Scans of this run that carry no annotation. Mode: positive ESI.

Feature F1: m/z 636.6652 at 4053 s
BEGIN PEAKS
267.2910 : 6
296.3031 : 14
297.2943 : 6
309.3317 : 7
311.3571 : 3
324.3947 : 4
325.3427 : 4
337.2865 : 16
340.3622 : 12
352.3922 : 17
353.2977 : 4
354.3931 : 4
366.3922 : 3
367.4008 : 2
370.3661 : 4
576.4852 : 5
578.6412 : 3
580.6996 : 3
581.3511 : 6
590.6034 : 5
592.6962 : 4
594.6742 : 2
600.5469 : 3
601.7262 : 21
604.7692 : 3
606.7136 : 2
618.7098 : 100
619.6511 : 63
END PEAKS

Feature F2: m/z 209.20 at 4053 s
BEGIN PEAKS
139.1629 : 6
149.0073 : 100
153.1524 : 1
165.2154 : 2
167.0142 : 45
167.9769 : 1
191.1159 : 74
END PEAKS

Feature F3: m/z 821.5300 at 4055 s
BEGIN PEAKS
225.2740 : 3
263.1385 : 5
265.0569 : 3
279.3055 : 3
291.3464 : 4
322.0129 : 16
323.0825 : 6
324.1581 : 14
445.4169 : 65
462.6580 : 6
465.5068 : 100
547.5968 : 3
569.2376 : 3
580.7228 : 3
636.4835 : 8
661.8680 : 3
679.9799 : 3
761.7884 : 3
763.7705 : 8
765.6829 : 6
778.0267 : 3
791.8850 : 3
793.8791 : 3
803.1063 : 19
803.9664 : 40
804.7068 : 26
805.3196 : 3
812.1398 : 3
END PEAKS

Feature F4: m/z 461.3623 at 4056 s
BEGIN PEAKS
97.1303 : 2
99.1065 : 48
113.1214 : 7
141.1247 : 74
148.9706 : 13
155.1826 : 66
167.0944 : 4
287.2079 : 3
289.1292 : 100
293.3206 : 1
300.9333 : 1
301.8727 : 2
303.1322 : 79
307.1768 : 44
321.2314 : 35
322.1629 : 1
349.3941 : 1
362.3146 : 1
403.4241 : 3
442.3434 : 1
443.4070 : 15
444.2173 : 5
END PEAKS

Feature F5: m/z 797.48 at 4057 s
BEGIN PEAKS
183.9272 : 19
340.0887 : 15
341.0367 : 16
403.4937 : 52
405.4621 : 32
421.4161 : 88
422.4960 : 46
423.4968 : 70
495.4846 : 95
496.5219 : 55
524.6225 : 13
607.6996 : 14
608.6276 : 23
656.7169 : 36
737.9010 : 17
739.9330 : 15
740.7953 : 14
741.7651 : 12
746.5939 : 16
748.5473 : 18
751.7539 : 10
753.6751 : 11
761.9794 : 13
763.9565 : 14
764.6532 : 70
778.7371 : 35
779.8143 : 100
780.5231 : 50
END PEAKS

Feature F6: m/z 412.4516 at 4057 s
BEGIN PEAKS
100.1122 : 1
268.3004 : 2
282.3161 : 67
283.3237 : 6
284.3318 : 31
300.3265 : 100
366.4102 : 2
368.4257 : 3
412.4523 : 45
END PEAKS

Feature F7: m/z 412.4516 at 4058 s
BEGIN PEAKS
283.3334 : 51
284.3443 : 36
300.3145 : 100
300.9654 : 4
412.4524 : 4
END PEAKS

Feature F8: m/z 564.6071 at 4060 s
BEGIN PEAKS
546.7064 : 100
547.6105 : 47
END PEAKS

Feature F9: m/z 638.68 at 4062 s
BEGIN PEAKS
165.2022 : 2
311.3293 : 14
312.2495 : 2
313.3544 : 4
314.3289 : 4
353.3928 : 2
354.4171 : 2
522.7803 : 2
541.7373 : 2
550.6262 : 3
562.9748 : 4
563.7574 : 6
564.8198 : 3
574.8788 : 2
576.8127 : 3
577.7205 : 3
578.7491 : 2
582.4503 : 6
583.5430 : 6
585.7337 : 6
590.8986 : 2
592.8058 : 4
602.7614 : 7
603.7108 : 25
604.7537 : 2
620.7200 : 100
621.7336 : 56
630.2617 : 3
END PEAKS

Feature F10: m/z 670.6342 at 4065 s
BEGIN PEAKS
295.3299 : 7
341.3020 : 11
368.8933 : 6
384.3840 : 11
397.4674 : 9
400.3903 : 9
414.0838 : 10
425.3673 : 21
427.4348 : 7
481.5540 : 6
495.5383 : 7
523.5627 : 21
524.6705 : 15
525.7717 : 49
538.9508 : 9
539.6645 : 55
541.4097 : 6
553.7661 : 7
607.8284 : 21
611.6525 : 5
612.6367 : 8
614.7507 : 13
634.7198 : 9
635.7827 : 31
651.8718 : 16
652.7807 : 100
653.6466 : 44
659.7063 : 5
END PEAKS

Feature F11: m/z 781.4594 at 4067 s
BEGIN PEAKS
277.2610 : 1
279.2936 : 1
340.0827 : 18
388.4348 : 1
389.4074 : 43
390.3443 : 2
392.4075 : 2
407.4037 : 100
408.1130 : 2
485.2870 : 1
640.9163 : 1
669.6637 : 1
683.7604 : 1
718.1920 : 1
721.5971 : 4
722.7408 : 2
724.0484 : 1
724.8129 : 3
725.8185 : 2
736.9081 : 1
746.8612 : 6
761.6717 : 1
762.8430 : 5
763.7593 : 12
764.4348 : 18
END PEAKS

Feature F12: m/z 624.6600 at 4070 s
BEGIN PEAKS
267.3063 : 6
296.3671 : 19
297.2952 : 3
300.3537 : 28
301.3504 : 4
323.3911 : 5
324.3834 : 9
325.3892 : 3
340.4082 : 3
352.4304 : 12
368.4528 : 100
369.4053 : 5
424.4839 : 4
438.5128 : 4
466.6502 : 5
480.6910 : 5
508.6044 : 2
566.8337 : 7
568.6941 : 9
571.7274 : 8
589.0042 : 11
589.7239 : 52
605.7555 : 53
606.7744 : 100
607.7423 : 47
END PEAKS

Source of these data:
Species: Homo sapiens
Acquired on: LTQ Orbitrap Velos
Sample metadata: treatment: mock infection; time: 36 h; method: lipidomics, positive mode, HSS T3 column, LTQ Orbitrap Velos; extract: MPLEx chloroform phase (lipids); material: primary human microvascular endothelial cells
Project: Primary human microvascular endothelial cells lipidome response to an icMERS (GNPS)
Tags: omics, lipidomics, MERS-CoV
